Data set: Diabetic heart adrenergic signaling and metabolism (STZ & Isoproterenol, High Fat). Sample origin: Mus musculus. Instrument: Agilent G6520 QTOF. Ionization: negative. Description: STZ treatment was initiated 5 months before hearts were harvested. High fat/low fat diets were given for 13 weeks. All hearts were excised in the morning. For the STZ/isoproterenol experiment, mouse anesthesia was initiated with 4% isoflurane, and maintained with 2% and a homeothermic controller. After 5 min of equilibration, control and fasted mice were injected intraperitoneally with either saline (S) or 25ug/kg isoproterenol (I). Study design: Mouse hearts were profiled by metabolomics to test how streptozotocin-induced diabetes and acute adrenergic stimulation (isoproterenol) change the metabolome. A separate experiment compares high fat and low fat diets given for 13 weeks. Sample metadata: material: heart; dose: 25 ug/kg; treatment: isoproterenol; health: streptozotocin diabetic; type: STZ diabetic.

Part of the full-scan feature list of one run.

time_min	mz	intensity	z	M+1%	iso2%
17.37	435.263	8.7e2	-	-	-
17.42	325.008	1.5e3	-	-	-
17.42	488.265	9.6e2	-	-	-
17.49	489.253	1.6e3	-	-	-
17.49	310.886	1.0e3	-	-	-
17.52	473.257	9.1e2	-	-	-
17.55	307.064	1.6e3	-	-	-
17.55	449.270	1.2e3	-	-	-
17.57	807.960	2.2e3	-	-	-
17.59	194.897	1.5e3	-	-	-
17.60	116.949	1.3e3	-	-	-
17.62	310.889	1.2e3	-	-	-
17.64	214.902	1.8e3	-	-	-
17.64	709.915	1.6e3	-	-	-
17.64	503.253	8.4e2	-	-	-
17.65	390.236	9.0e2	-	-	-
17.69	207.057	1.5e3	-	-	-
17.70	268.887	9.3e2	-	-	-
17.75	173.947	1.1e3	-	-	-
17.79	461.251	1.9e3	-	-	-
17.79	325.007	1.5e3	-	-	-
17.79	194.894	1.4e3	-	-	-
17.84	339.018	9.2e2	-	-	-
17.85	204.901	1.1e3	-	-	-
17.89	345.075	1.1e3	-	-	-
17.94	938.965	9.3e2	-	-	-
17.95	194.900	1.4e3	-	-	-
17.97	433.276	3.3e3	-	-	-
17.97	247.029	1.3e3	-	-	-
17.99	489.252	1.2e3	-	-	-
17.99	203.054	1.2e3	-	-	-
17.99	272.870	8.3e2	-	-	-
18.00	463.250	1.1e3	-	-	-
18.00	156.934	9.1e2	-	-	-
18.08	155.937	8.6e2	-	-	-
18.12	217.074	1.3e3	-	-	-
18.13	292.876	2.8e3	-	-	-
18.15	310.886	1.6e3	-	-	-
18.15	447.253	1.1e3	-	-	-
18.17	229.070	3.0e3	-	-	-
18.20	268.886	1.0e3	-	-	-
18.22	239.021	1.6e3	-	-	-
18.22	173.946	1.0e3	-	-	-
18.23	196.892	1.4e3	-	-	-
18.27	293.872	8.5e2	-	-	-
18.27	274.040	8.3e2	-	-	-
18.28	463.014	1.2e3	-	-	-
18.28	304.044	1.1e3	-	-	-
18.28	959.935	8.5e2	-	-	-
18.30	447.042	1.4e3	1	21	-
18.30	231.084	1.2e3	-	-	-
18.30	345.078	8.9e2	-	-	-
18.30	435.262	8.4e2	-	-	-
18.32	252.041	3.1e3	-	-	-
18.32	253.036	2.9e3	-	-	-
18.32	434.277	1.1e3	-	-	-
18.32	959.946	9.1e2	-	-	-
18.35	352.064	3.1e3	-	-	-
18.37	234.909	3.3e3	-	-	-
18.37	310.885	1.7e3	-	-	-
18.38	214.902	1.7e3	-	-	-
18.38	390.235	8.4e2	-	-	-
18.42	233.911	3.3e3	-	-	-
18.42	281.029	2.0e3	-	-	-
18.42	177.023	9.7e2	-	-	-
18.43	489.256	1.2e3	-	-	-
18.43	340.043	1.0e3	-	-	-
18.45	245.100	1.7e3	-	-	-
18.45	174.945	1.2e3	-	-	-
18.47	208.922	4.8e3	-	-	-
18.47	320.061	1.8e3	-	-	-
18.47	364.872	1.5e3	-	-	-
18.47	156.934	1.1e3	-	-	-
18.48	366.869	8.7e2	-	-	-
18.50	329.015	2.6e3	-	-	-
18.50	194.895	1.6e3	-	-	-
18.50	311.041	8.8e2	-	-	-
18.53	319.065	3.4e3	-	-	-
18.53	315.028	1.2e3	-	-	-
18.55	288.894	3.5e3	-	-	-
18.55	196.892	1.5e3	-	-	-
18.57	315.023	1.1e3	-	-	-
18.57	257.911	9.4e2	-	-	-
18.57	174.946	9.0e2	-	-	-
18.58	116.949	9.8e2	-	-	-
18.62	345.085	1.0e3	-	-	-
18.63	210.919	2.6e3	-	-	-
18.63	377.118	1.4e3	-	-	-
18.63	309.087	1.4e3	-	-	-
18.63	983.963	1.4e3	-	-	-
18.63	245.992	8.4e2	-	-	-
18.65	336.881	1.3e3	-	-	-
18.65	125.994	9.5e2	-	-	-
18.66	287.897	1.5e3	-	-	-
18.66	227.054	1.5e3	-	-	-
18.66	393.114	1.1e3	-	-	-
18.68	231.053	2.5e3	-	-	-
18.68	136.927	2.2e3	-	-	-
18.68	463.251	9.8e2	-	-	-
18.70	145.051	1.2e3	-	-	-
